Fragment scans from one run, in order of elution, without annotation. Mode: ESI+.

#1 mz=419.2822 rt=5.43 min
#m/e|rel_int
419.278|100.0
293.138|14.3
333.165|9.8
155.066|8.0
250.028|7.8
254.147|7.5
161.133|7.3
168.108|7.3
186.094|7.3
158.081|6.3
271.169|6.3
282.216|6.3
286.224|6.3
321.155|6.3
329.142|6.0
258.135|4.8
305.117|4.8

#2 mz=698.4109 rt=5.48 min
#m/e|rel_int
409.291|100.0
315.104|62.5
503.240|41.3
171.137|37.9
555.356|30.4
333.113|25.0
165.048|24.6
147.063|20.0
181.160|20.0
537.207|19.2
187.051|17.9
357.167|17.9
123.119|16.7
317.112|16.7
249.021|16.2
153.127|15.8
409.177|15.8
129.057|15.4
211.123|15.4
203.021|15.0
310.731|15.0
410.308|15.0
193.141|14.6
133.020|14.2
85.028|13.7
209.083|13.7
378.187|13.7
239.044|13.3

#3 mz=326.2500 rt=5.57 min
#m/e|rel_int
326.249|100.0
184.073|26.7
159.064|23.1
185.082|21.5
295.802|11.7
169.018|11.4
133.064|11.1
172.081|11.1
212.061|10.7
227.095|10.1
94.066|9.4
234.981|9.1
239.113|8.8
190.027|8.5
271.115|8.1
311.349|8.1
245.123|7.2
167.035|6.8
198.097|6.5
226.136|6.2

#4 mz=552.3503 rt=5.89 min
#m/e|rel_int
409.292|100.0
357.185|57.9
443.266|18.6
385.218|16.4
211.133|15.7
461.268|15.1
286.191|13.2
409.166|12.9
425.257|12.9
301.144|12.6
139.109|12.0
169.043|12.0
199.167|11.3
237.126|11.0
273.145|11.0
526.637|10.1
171.133|9.4
172.149|9.4
347.120|9.4
433.206|9.4
209.055|9.1
255.123|9.1
365.174|9.1
386.208|9.1
342.174|8.8
391.150|8.8
168.944|8.5
263.107|8.5

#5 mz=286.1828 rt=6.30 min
#m/e|rel_int
286.179|100.0
175.065|52.1
146.058|49.7
186.052|29.0
174.053|11.6
188.075|11.3
186.137|10.7
192.221|10.4
199.059|9.8
201.082|9.8
187.060|9.4
139.109|8.2
170.064|7.3
237.225|7.0
147.064|4.9

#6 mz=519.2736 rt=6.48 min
#m/e|rel_int
363.158|100.0
516.394|68.6
227.192|57.2
203.149|52.9
211.144|52.9
189.053|48.6
251.052|47.1
477.294|44.3
419.232|42.8
504.510|38.6
148.122|34.3
252.048|34.3
308.119|34.3
500.524|32.9
325.119|31.4
282.216|28.6
418.254|28.6
517.436|25.7

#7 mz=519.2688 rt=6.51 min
#m/e|rel_int
363.174|100.0
307.101|98.7
364.157|66.3
516.274|45.5
477.284|44.2
113.077|32.5
167.085|32.5
248.121|31.2
221.853|29.9
229.194|28.6
387.177|26.0
517.333|18.2

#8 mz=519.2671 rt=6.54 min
#m/e|rel_int
519.262|100.0
251.046|18.9
363.172|12.2
307.112|9.0
364.176|6.3
244.126|5.1
419.245|5.1
516.340|4.7
202.119|4.4
252.037|4.3
149.124|3.8
247.233|3.8
346.171|3.8
494.396|3.8
461.459|3.7
97.100|3.6
421.375|3.6
365.223|3.1
403.320|3.1
258.155|3.0
517.520|2.8
457.306|2.7
517.342|2.7

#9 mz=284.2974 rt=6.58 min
#m/e|rel_int
284.295|100.0
186.053|95.2
175.065|54.2
174.061|45.2
198.089|44.0
226.093|39.8
183.063|33.1
282.158|30.1
88.075|25.3
188.068|24.1
146.057|23.5
187.060|22.3
93.061|21.7
202.083|21.7
201.196|19.9
192.875|18.7
282.237|18.1
162.048|16.9
176.076|16.3
199.113|16.3
163.154|15.7
191.171|15.7
203.090|15.7
266.278|15.7
186.172|15.1
196.084|15.1
266.143|13.3
135.131|12.0

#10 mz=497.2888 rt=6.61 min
#m/e|rel_int
494.564|100.0
319.272|78.0
495.345|78.0
325.187|74.0
355.282|68.0
270.140|60.0
441.216|60.0
162.097|50.0
295.320|48.0
345.305|48.0
391.289|46.0
315.808|44.0
150.106|42.0
381.279|42.0
385.197|40.0
269.094|38.0
302.217|38.0
379.253|38.0
459.238|28.0

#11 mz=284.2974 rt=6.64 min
#m/e|rel_int
186.056|100.0
226.099|52.8
183.071|31.3
175.060|25.1
147.068|20.8
282.159|19.9
188.066|18.6
227.096|17.6
187.060|15.0
198.098|14.3
130.067|14.0
144.130|14.0
83.082|12.7
238.129|12.4
200.203|11.7
109.087|11.4
120.057|11.4
196.102|11.4
224.109|11.1
85.104|10.4
149.132|10.1
146.062|9.8
187.182|9.8
200.076|9.8
214.204|9.1
79.059|8.8
131.079|8.8
201.205|8.8

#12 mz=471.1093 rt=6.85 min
#m/e|rel_int
172.113|100.0
219.136|8.9
469.341|8.1
453.389|7.8
116.058|7.5
286.046|7.5
268.018|7.3
408.315|6.7
204.081|6.5
390.205|5.9
427.331|5.9
395.144|5.4

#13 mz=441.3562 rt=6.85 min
#m/e|rel_int
441.355|100.0
401.283|14.7
421.323|11.8
399.253|10.1
280.227|8.5
228.173|8.2
326.200|7.5
332.155|7.5
439.504|6.9
419.323|6.5
438.516|6.2
403.301|5.9

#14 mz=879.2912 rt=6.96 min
#m/e|rel_int
471.102|100.0
473.101|58.7
172.114|29.5
472.106|18.7
286.033|10.8
474.117|8.1
116.053|5.9
286.181|5.9
425.231|3.5
173.120|3.3
268.024|3.2
307.124|3.0

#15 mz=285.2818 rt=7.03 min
#m/e|rel_int
175.062|100.0
186.057|99.3
146.057|43.1
202.082|38.2
200.069|27.1
283.233|25.7
187.052|25.0
147.076|24.3
69.081|20.8
184.073|19.4
241.207|19.4
188.069|18.8
267.048|16.0
153.127|15.3
174.052|15.3
225.178|13.2

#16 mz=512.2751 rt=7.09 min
#m/e|rel_int
226.056|100.0
466.263|85.4
512.269|47.9
467.273|33.3
343.072|28.5
240.086|23.4
409.200|19.2
437.223|18.3
410.189|17.6
353.124|14.9
227.064|14.6
195.091|13.6
300.083|13.3
479.237|13.0
494.261|12.8
116.052|12.2
423.212|12.2
271.049|12.0
397.175|11.7
189.158|11.4
367.147|11.2
403.200|11.2
253.046|10.6
451.242|10.6
299.082|10.4
509.366|10.4
381.168|9.6
497.240|9.6

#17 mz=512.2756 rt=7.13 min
#m/e|rel_int
466.260|100.0
512.272|64.7
226.055|62.5
467.265|46.6
353.132|32.6
227.062|31.6
437.223|29.3
510.335|20.7
339.116|18.4
172.110|16.6
510.482|16.6
438.210|13.0
452.242|13.0
494.259|12.4
299.085|12.2
381.146|12.2
451.245|11.1
382.159|10.6
468.260|10.6
343.077|9.8
228.070|9.1
367.145|9.1
495.271|8.8
425.218|8.6
285.064|8.3
316.216|7.8
354.132|7.8
395.184|7.8

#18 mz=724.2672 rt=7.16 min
#m/e|rel_int
683.233|100.0
684.242|50.2
685.232|46.6
667.198|13.6
279.109|11.1
686.234|11.1
415.107|10.5
721.367|9.2
627.167|6.7
669.190|5.5
359.056|5.2
399.068|5.2
549.206|5.2
369.069|4.7
360.056|4.4
377.061|4.4
433.118|4.4
333.030|4.3
417.104|4.1
493.153|3.7
351.063|3.6
255.113|3.5
264.078|3.5
311.294|3.5
630.161|3.5
687.234|3.5
241.192|3.4
311.002|3.4

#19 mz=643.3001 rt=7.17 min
#m/e|rel_int
260.159|100.0
288.199|43.1
317.203|40.2
274.179|37.2
316.217|35.3
258.136|30.4
280.132|30.4
286.170|29.4
289.212|29.4
375.169|29.4
251.098|28.4
262.166|28.4
322.001|28.4
159.117|26.5
330.265|26.5
190.133|24.5
377.197|24.5
422.070|24.5
478.302|24.5
242.129|23.5
261.196|23.5
312.290|23.5
283.262|18.6
356.121|18.6

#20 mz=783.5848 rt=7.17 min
#m/e|rel_int
393.296|100.0
413.265|51.1
414.267|14.0
394.296|9.9
301.138|6.1
415.274|5.9
391.285|3.1

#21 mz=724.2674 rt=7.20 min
#m/e|rel_int
683.234|100.0
685.230|47.0
684.236|30.9
667.205|21.3
415.107|13.3
686.241|12.5
722.367|10.2
669.201|7.7
361.053|7.5
359.049|7.3
367.068|5.4
479.017|5.2
292.996|4.9
433.140|4.2
334.025|4.1
687.204|4.1
721.362|4.1
449.111|3.8
434.137|3.7
227.010|3.6
121.104|3.5
331.050|3.5
417.102|3.5
335.023|3.4
300.194|3.3
401.065|3.3
668.216|3.3
320.150|3.2

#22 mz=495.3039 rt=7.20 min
#m/e|rel_int
495.297|100.0
249.142|6.6
366.284|5.7
212.136|5.5
492.444|5.5
270.330|5.3
373.221|5.3
493.387|5.3
438.277|5.1
376.368|4.7
407.196|4.7
97.107|4.1
213.112|3.9
363.210|3.9

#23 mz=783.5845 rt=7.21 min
#m/e|rel_int
393.297|100.0
413.263|65.8
394.305|19.9
414.270|13.7
301.148|8.3
391.291|4.9
171.002|4.2

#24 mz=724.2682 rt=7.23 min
#m/e|rel_int
683.232|100.0
684.231|48.5
685.230|25.4
686.250|16.1
667.197|13.1
415.110|11.6
383.324|8.8
279.109|8.4
549.212|6.6
335.041|6.3
421.010|6.2
338.349|5.9
283.954|5.6
721.494|5.6
384.325|5.4
260.167|5.3
325.269|5.3
687.233|5.3
337.159|5.1
344.999|4.7
386.100|4.7
332.064|4.6
335.242|4.6
360.077|4.4
479.047|4.4
504.339|4.3
334.029|4.1
721.369|4.1

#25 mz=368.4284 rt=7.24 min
#m/e|rel_int
368.425|100.0
268.271|17.2
273.170|12.9
324.341|10.7
351.147|8.1
217.076|6.8
303.272|6.1

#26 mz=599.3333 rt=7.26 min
#m/e|rel_int
599.327|100.0
260.164|33.2
261.168|7.9
258.146|1.7
597.226|1.6
418.359|1.5
596.582|1.5
353.072|1.5
564.403|1.5
253.061|1.4
175.055|1.3
191.145|1.3
309.184|1.3
397.213|1.3
535.408|1.2
595.856|1.2
263.727|1.1
302.252|1.1
163.113|1.0

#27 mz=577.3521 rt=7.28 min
#m/e|rel_int
465.219|100.0
505.287|77.7
449.226|56.3
466.219|33.5
521.283|28.4
371.175|24.9
393.155|24.1
409.148|22.6
353.094|18.8
506.293|15.2
315.120|15.0
561.358|13.2
577.347|13.2
122.089|10.9
410.158|10.2
337.092|9.6
450.238|9.4
332.110|9.1
574.498|8.4
251.049|8.1
259.057|8.1
539.397|8.1
261.052|7.9
277.058|7.9
372.168|7.6
300.293|7.4
407.300|7.4
378.300|7.1

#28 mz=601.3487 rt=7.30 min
#m/e|rel_int
601.340|100.0
599.324|61.7
260.165|2.4
261.178|2.2

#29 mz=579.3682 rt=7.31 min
#m/e|rel_int
449.223|100.0
505.285|84.4
393.156|69.0
337.091|28.2
450.223|27.0
465.212|19.6
506.293|19.3
577.390|15.6
259.049|15.2
466.221|10.7
315.111|9.5
561.367|9.3
507.279|8.6
562.358|6.8
408.336|6.7
125.092|6.5
427.234|6.5
149.131|6.1
394.171|6.1
439.077|6.1
91.055|5.8
121.104|5.6
260.054|5.6
340.255|5.4
319.204|5.3
353.083|5.3
124.089|5.1
315.219|4.7

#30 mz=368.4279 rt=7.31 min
#m/e|rel_int
368.424|100.0
198.134|10.5
142.155|10.2
255.102|10.2
199.131|9.3
165.975|8.1
219.089|6.9
268.253|6.3
366.442|6.3
324.331|6.0

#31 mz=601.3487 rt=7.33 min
#m/e|rel_int
601.342|100.0
599.321|13.2
505.276|2.3
261.165|2.2
114.123|1.5
229.127|1.5
299.013|1.5
586.942|1.5
297.901|1.5
585.538|1.5
156.028|1.3
489.307|1.3
327.202|1.2
598.362|1.2
217.103|1.2
311.204|1.2
273.114|1.1
506.287|1.1
517.057|1.1
459.258|1.0
363.167|1.0
480.297|1.0
555.517|0.9
260.177|0.9
563.296|0.7

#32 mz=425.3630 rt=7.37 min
#m/e|rel_int
425.359|100.0
422.352|7.3
352.424|6.5
297.120|4.1
169.998|3.4

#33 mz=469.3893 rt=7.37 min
#m/e|rel_int
116.052|100.0
172.112|99.3
218.100|32.3
445.430|29.9
86.059|29.1
132.088|27.6
397.390|27.6
287.044|26.8
361.686|22.8
231.041|21.3
255.214|21.3
97.107|20.5
427.263|18.9
467.435|18.9
428.298|18.1
249.031|17.3
402.322|17.3
286.029|16.5
430.313|16.5
273.229|15.7
286.180|15.7
425.349|15.7
466.534|15.7
284.017|15.0

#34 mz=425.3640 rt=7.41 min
#m/e|rel_int
423.324|100.0
407.294|11.9
408.285|4.1
393.266|3.8
422.351|3.6
290.303|3.1

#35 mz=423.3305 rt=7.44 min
#m/e|rel_int
423.326|100.0
407.289|10.4
285.254|4.2
391.277|3.5
290.249|3.4
382.339|3.2
97.100|3.1
339.233|3.1
365.247|3.1
291.108|3.0
361.214|2.8
377.233|2.7
396.349|2.7
193.159|2.6
337.263|2.5
393.277|2.4
309.183|2.3
420.303|2.2

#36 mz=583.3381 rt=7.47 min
#m/e|rel_int
583.333|100.0
497.283|16.4
498.283|8.7
581.393|6.0
219.175|5.5
316.171|5.5
123.112|5.3
240.140|5.3
580.660|4.9
581.274|4.9
288.288|4.7
328.299|4.7
539.319|4.5
395.183|4.3
515.291|4.1
124.083|4.0
499.299|4.0
580.372|4.0
541.338|3.8

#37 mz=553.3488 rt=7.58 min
#m/e|rel_int
497.281|100.0
551.633|55.5
550.631|35.5
498.283|30.6
499.287|16.9
441.207|15.3
515.299|7.4
229.147|6.7
316.240|6.3
385.174|6.3
298.354|5.8
288.180|5.6
417.122|5.6
442.215|5.1
511.377|5.1
316.319|4.9
189.159|4.6
205.112|4.6
241.090|4.6
512.417|4.6
551.394|4.2

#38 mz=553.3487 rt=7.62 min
#m/e|rel_int
550.623|100.0
497.277|43.2
551.633|39.2
498.266|9.5
492.001|9.0
136.110|8.3
500.763|8.1
286.171|7.4
287.183|7.4
91.085|6.2
239.102|6.2
371.214|5.9
459.351|5.7
441.199|4.5

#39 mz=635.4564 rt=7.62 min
#m/e|rel_int
610.960|100.0
110.047|72.1
123.090|72.1
257.233|72.1
227.191|60.5
472.337|58.2
509.328|55.8
341.277|53.5
510.307|53.5
569.436|53.5
226.077|51.2
359.349|51.2
500.406|51.2
633.387|46.5
122.102|44.2

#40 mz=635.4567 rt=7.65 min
#m/e|rel_int
509.301|100.0
303.181|95.3
151.107|78.6
150.117|61.9
279.149|59.5
538.402|59.5
363.250|57.1
632.752|54.8
633.429|54.8
590.434|47.6
597.440|47.6
232.127|45.2
520.524|45.2
632.440|45.2

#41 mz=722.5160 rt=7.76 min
#m/e|rel_int
685.432|100.0
551.324|33.0
607.392|25.3
495.263|18.3
608.394|13.2
663.452|12.4
439.196|10.4
686.430|8.7
552.322|7.7
496.274|7.6
550.858|7.0
440.200|5.3
553.328|4.8
289.186|3.8
552.145|3.7
383.135|3.2
664.438|3.2
401.939|3.1

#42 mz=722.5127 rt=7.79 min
#m/e|rel_int
685.436|100.0
495.262|40.4
607.382|30.7
439.204|28.9
551.318|20.7
663.449|15.1
686.440|14.5
552.315|12.2
496.262|11.3
383.144|10.8
608.379|10.3
664.467|6.9
389.210|4.9
384.147|4.6
685.733|4.4
553.333|3.9
609.394|3.9
440.198|3.8
665.429|3.8
426.150|3.4
497.275|3.4
363.171|3.1

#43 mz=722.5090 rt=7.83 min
#m/e|rel_int
685.436|100.0
495.264|45.3
607.392|35.7
551.325|27.9
608.409|20.3
552.337|15.5
496.266|12.4
439.200|9.7
686.455|7.6
605.870|5.1
609.414|4.9
664.450|4.8
663.456|4.5
383.152|3.9
579.523|3.1

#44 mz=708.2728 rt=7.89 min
#m/e|rel_int
667.239|100.0
607.391|50.6
495.266|44.5
669.232|39.1
668.240|35.6
551.331|31.3
439.202|28.5
663.460|26.3
651.191|14.8
301.022|14.6
496.274|14.4
299.018|13.7
608.386|12.3
685.256|11.5
433.132|10.8
440.204|10.1
415.105|9.9
463.049|8.9
317.033|7.3
383.108|7.0
335.036|6.6
471.246|6.3
688.509|6.3
595.123|6.1
653.206|6.1
652.201|5.9
319.030|5.7
316.020|5.6

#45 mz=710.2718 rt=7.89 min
#m/e|rel_int
667.239|100.0
495.265|89.9
551.327|75.1
669.238|71.9
607.381|68.5
668.244|51.7
670.240|46.3
552.333|42.4
651.210|36.9
439.207|27.3
383.095|20.9
496.271|19.5
301.022|16.7
319.030|14.8
433.126|14.0
663.452|12.8
608.382|12.1
635.181|11.6
474.198|11.1
664.464|10.3
671.224|10.3
440.199|10.1
489.307|9.4
345.057|9.1
652.203|8.6
643.268|8.1
665.448|8.1
415.103|7.9

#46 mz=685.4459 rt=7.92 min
#m/e|rel_int
685.437|100.0
496.249|1.7
553.327|1.7
440.205|1.0
665.464|1.0
544.382|0.9
402.297|0.9
618.582|0.9
681.749|0.9
617.520|0.9
165.089|0.8
673.838|0.8
497.278|0.7
587.468|0.7
439.171|0.7
683.528|0.7
530.595|0.6
313.197|0.6
499.270|0.6
552.356|0.6
554.347|0.6
609.479|0.5

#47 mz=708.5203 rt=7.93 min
#m/e|rel_int
495.268|100.0
439.207|72.0
607.395|63.1
663.447|46.1
551.331|44.7
383.132|35.1
608.401|28.8
667.235|26.9
552.331|22.5
496.274|22.1
664.457|21.4
669.220|18.8
668.227|15.9
286.170|14.0
634.777|12.2
122.095|11.8
301.100|11.4
425.034|11.4
555.052|11.4
258.176|11.1
596.136|10.3
327.062|10.0
335.043|10.0
445.058|10.0
461.060|10.0
606.263|9.6
517.724|9.2
498.885|8.9

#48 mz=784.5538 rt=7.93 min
#m/e|rel_int
122.097|100.0
607.383|12.8
551.334|10.5
123.095|10.4
439.204|8.7
663.454|6.8
239.143|6.5
125.093|5.2
124.086|4.5
339.057|4.5
664.451|4.2
271.064|4.1
430.320|4.0
495.255|4.0
782.482|4.0
453.322|3.8
507.277|3.7
496.241|3.5
383.137|3.3
321.120|3.1
481.332|3.1
506.302|3.1

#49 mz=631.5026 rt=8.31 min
#m/e|rel_int
530.382|100.0
474.316|68.3
418.250|41.1
586.440|39.5
362.190|33.0
531.376|20.4
587.434|20.4
419.256|19.7
475.314|17.8
363.193|16.8
532.389|12.0
173.087|11.3
147.107|11.0
468.512|11.0
243.948|10.7
286.203|10.4
476.361|10.4
248.248|9.7
560.518|9.4
282.152|8.7
329.189|8.7
380.274|8.4
177.085|8.1
185.113|7.8
207.103|7.8
332.215|7.8
627.493|7.8
629.378|7.4

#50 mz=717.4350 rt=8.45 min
#m/e|rel_int
497.278|100.0
498.286|37.3
137.075|11.8
441.211|9.3
509.131|8.6
577.509|8.6
260.167|8.3
353.683|7.4
498.473|7.4
250.179|6.6
515.884|6.6
661.338|6.6
503.108|6.1
239.242|5.9
265.271|5.9
365.296|5.9
411.374|5.6
252.159|5.4
457.157|5.4
713.622|5.1
194.073|4.9
256.234|4.9
310.878|4.7

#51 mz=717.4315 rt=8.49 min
#m/e|rel_int
497.278|100.0
193.159|27.4
578.516|16.3
441.204|16.0
498.281|12.7
260.167|11.7
364.177|11.7
239.232|10.7
577.517|10.4
261.166|10.1
442.213|10.1
197.130|9.8
715.616|9.8
273.093|9.1
265.240|8.8
324.143|8.8
280.260|8.5
421.232|8.5
580.537|8.1
137.095|7.8
164.002|7.8
247.164|7.8
243.142|7.2
81.073|6.8
515.334|6.8
282.280|6.5
713.503|6.5
240.239|6.2

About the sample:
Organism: Pseudomonas aeruginosa
Instrument: microTOF LC
Strain: PA14
Extract: ethyl acetate/methanol
Genotype: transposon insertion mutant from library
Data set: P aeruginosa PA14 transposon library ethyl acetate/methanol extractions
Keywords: proteomics
Accession: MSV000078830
